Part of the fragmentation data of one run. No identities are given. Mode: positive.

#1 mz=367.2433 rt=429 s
mz,intensity
367.2450,100
365.2665,37
344.1653,9
365.1941,8
133.0861,7
186.9994,7
127.1073,7
348.2704,6
365.3556,6
136.1782,6
285.1692,6
325.2252,6
365.1366,6
156.9762,6
311.1324,6
305.7254,5
348.6866,5
349.2892,5

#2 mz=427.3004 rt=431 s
mz,intensity
427.3024,100
425.2796,13
329.1831,11
425.3774,9
311.2923,9
324.3247,8
425.2097,8
385.1514,8
325.3252,7
89.0607,5
161.1298,5
210.1230,5
412.3331,5
306.2715,5
377.2003,5
221.1399,5
109.1033,5
307.2022,5

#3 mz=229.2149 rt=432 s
mz,intensity
229.2159,100
103.0724,16
131.1053,11
175.0872,10
159.1355,10
87.0403,9
117.0879,9
145.9630,8
173.1465,8
97.1026,8
98.1014,8
97.0673,8
213.2303,8
86.0959,8
121.1058,8
160.0305,8
205.8782,7
186.9559,7

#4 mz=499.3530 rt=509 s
mz,intensity
373.7140,100
373.2138,95
133.0871,80
89.0600,79
177.1138,64
232.1299,61
166.0894,59
466.8193,54
188.1020,52
496.8270,52
289.1588,51
466.3187,51
85.0976,47
374.2117,44
276.1519,42
496.3164,40
210.1149,34
351.1978,33

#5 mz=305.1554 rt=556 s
mz,intensity
305.1581,100
236.9416,4
212.2361,4
199.8855,3
218.9112,3
303.3669,2
99.9213,1
283.6954,1

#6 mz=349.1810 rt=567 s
mz,intensity
349.1833,100
150.1259,11
95.0894,8
141.1277,7
114.0883,7
223.2052,5
243.8884,5
171.1180,5
304.2636,5
321.3005,4
110.1038,4
345.1879,4
347.3284,4
111.1148,3
333.1953,3
347.2728,2
147.1173,2

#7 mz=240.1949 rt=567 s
mz,intensity
240.1963,100
181.1606,13
182.1666,13
125.0985,10
128.1057,10
158.9651,8
222.1896,8
97.0616,7
176.9782,6
157.9755,6

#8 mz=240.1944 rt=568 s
mz,intensity
240.1959,100
137.1366,12
125.0925,11
181.1537,11
109.0992,10
139.1154,9
90.9775,8
182.1514,8
123.0805,7

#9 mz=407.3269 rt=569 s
mz,intensity
360.3933,100
367.4455,46
376.3807,33
240.2713,23
398.8127,22
358.3785,20
97.0860,19
210.2188,19
375.4435,18
301.3422,18
333.3752,18
361.3944,18
394.2231,17
288.2880,15
402.7615,15
135.0316,14
331.3541,14
348.4009,13

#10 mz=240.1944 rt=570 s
mz,intensity
152.1440,100
112.1033,92
128.1351,88
199.1623,86
181.1909,85
158.9930,79
173.8827,74
225.1703,71
170.1445,65
226.0882,59
145.8710,58
143.9231,52
163.1763,33

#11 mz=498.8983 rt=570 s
mz,intensity
226.9928,100
158.9927,48
90.9954,38
362.9969,28
457.4326,20
471.5181,20
404.4009,16
199.1286,15
294.9915,15
352.2604,15
91.0084,14
458.4494,14
343.2449,13
120.9935,13
255.2132,12
365.2131,12
422.4414,12
434.4173,11

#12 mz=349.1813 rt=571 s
mz,intensity
289.2217,100
123.1420,98
307.3180,92
269.3175,80
265.3116,72
321.3835,72
347.2305,72
333.3864,69
334.3792,68
347.2949,68
203.9492,65
347.2578,63
304.3246,58
185.2028,51
292.3102,48

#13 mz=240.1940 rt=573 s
mz,intensity
240.1936,100
181.1597,14
148.1081,14
125.1334,13
193.9923,11
129.9976,10
125.0943,9
158.9594,7
152.1118,5

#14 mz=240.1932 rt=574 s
mz,intensity
181.1574,100
139.1062,81
152.1073,80
138.1081,75
200.0997,69
77.8844,9

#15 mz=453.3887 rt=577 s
mz,intensity
453.3937,100
226.9470,7
247.9053,6
418.9694,6
361.3206,6
451.3380,6
249.1698,5
387.1820,4
259.1703,4
385.3007,4
216.9174,3
290.7969,3
210.1934,3
319.1820,3
244.2122,2
346.3209,2

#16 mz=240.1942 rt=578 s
mz,intensity
240.1977,100
181.1553,21
125.1030,11
163.1556,11
152.1128,10
225.1875,9
128.1105,8
128.1307,8
121.1041,7
216.0448,7
129.9915,6
90.9779,6
145.0130,6
103.9504,2

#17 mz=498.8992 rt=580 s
mz,intensity
226.9518,100
90.9746,44
158.9638,40
362.9216,33
430.9099,27
496.4036,24
496.8161,13
348.3264,12
479.3159,12
303.3466,12
218.9233,11
265.9707,11
363.9268,11
497.1959,10
294.9546,9
200.1222,9
452.1021,9
431.9107,8

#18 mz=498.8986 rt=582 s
mz,intensity
158.9636,100
226.9531,95
90.9745,53
362.9290,40
430.9092,26
265.9627,19
231.1235,19
397.2228,19
496.3374,19
214.1844,18
269.2227,18
495.5060,16
287.0913,16
160.9684,14
182.8882,14
217.1275,13
272.2584,13
294.9405,13

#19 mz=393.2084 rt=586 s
mz,intensity
393.2102,100
149.0302,15
129.9887,14
266.1424,13
339.7692,13
90.9775,13
325.1425,12
226.9411,11
109.1034,10
333.3143,10
216.9428,10
265.9704,9
242.9252,8
391.2047,6
168.8653,1

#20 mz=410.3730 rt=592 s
mz,intensity
410.3752,100
376.3127,51
377.3585,24
338.3413,22
393.3423,21
139.1105,18
227.2245,18
95.0831,18
121.0990,17
198.1865,17
296.2505,17
213.2094,16
408.3939,16
90.9818,15
345.2529,15
321.3185,15
348.3189,15
242.9185,14

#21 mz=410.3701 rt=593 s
mz,intensity
410.3745,100
376.3197,48
348.3263,24
393.3435,23
338.3423,19
240.2346,15
333.3169,14
213.2068,13
226.9608,13
177.1631,12
266.2421,12
304.3035,12
377.3121,12
349.3337,11
315.3166,11
372.1310,11
277.2560,11
343.0529,10

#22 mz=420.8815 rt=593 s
mz,intensity
226.9477,100
158.9613,69
216.9154,54
419.3426,49
90.9761,35
354.2230,31
393.3291,30
145.9556,30
244.8801,30
274.0706,30
341.2748,29
218.9149,27
284.9236,25
224.1959,25
403.1587,23
158.9822,23
227.9633,22
355.1638,22

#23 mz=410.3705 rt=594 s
mz,intensity
410.3730,100
376.3187,89
338.3400,34
377.3206,27
193.1924,27
378.3265,18
97.1065,17
156.1394,16
339.3372,15
348.3185,15
139.1507,15
189.1720,15
252.2448,14
333.3108,14
196.1692,13
164.1019,13
222.1891,13
368.3678,13

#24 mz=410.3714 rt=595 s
mz,intensity
410.3757,100
376.3210,38
338.3413,30
348.3195,21
367.3834,15
184.1661,14
393.3489,14
349.3338,12
333.3115,11
358.3092,11
377.3263,11
125.0957,10
252.2321,10
394.3465,10
135.1072,10
268.2576,10
126.0927,9
250.2234,9

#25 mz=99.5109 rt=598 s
mz,intensity
88.0040,100
82.9361,99
97.9949,93
97.0092,88
79.0172,81
83.9980,65
80.9383,41
97.1300,26

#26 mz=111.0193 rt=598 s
mz,intensity
97.0072,100
100.0094,58
109.0172,53
97.0288,52
106.0164,42
88.0028,34
91.0310,25
98.0065,24
111.0180,24
98.9608,23
82.0204,22
91.0089,22
79.0001,21
101.0113,21
107.0126,21
83.9953,20
88.0215,18
92.0055,17

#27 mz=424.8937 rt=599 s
mz,intensity
288.9222,100
220.9310,40
90.9773,32
250.9356,28
214.9134,25
285.1522,19
419.8804,19
289.9274,18
379.0428,18
232.9143,17
317.9870,17
398.2587,17
410.8678,16
158.9574,15
288.8880,15
308.2848,15
289.0470,15
352.3490,15

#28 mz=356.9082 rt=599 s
mz,intensity
288.9214,100
220.9322,54
334.8603,50
245.1201,50
321.8849,42
202.9161,42
328.0810,41
333.8668,41
286.9159,39
91.9826,37
210.9000,35
226.9565,35
258.9001,35
90.9761,33
236.9263,33
326.8781,31
188.9147,30
246.9494,29

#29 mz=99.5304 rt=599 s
mz,intensity
79.0171,100
97.0084,100
88.0219,58
79.0018,42
89.0017,40
97.0289,40
88.0025,36
98.0087,35
82.0144,34
91.0059,33
74.9339,29
80.9364,29
92.9451,26
84.8666,14

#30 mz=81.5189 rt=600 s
mz,intensity
79.0167,100
79.5192,8

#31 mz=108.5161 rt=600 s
mz,intensity
87.0023,100
95.0309,39
89.0026,25
81.9404,23
80.9400,22
89.9401,21
99.9252,12
90.1025,11
90.0591,7

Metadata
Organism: Homo sapiens
MS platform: maXis
Material: hand skin swab
Time: 4 months after first collection (Time2)
Method: maXis Impact, ESI positive
Extract: ethanol-water (1:1)
Data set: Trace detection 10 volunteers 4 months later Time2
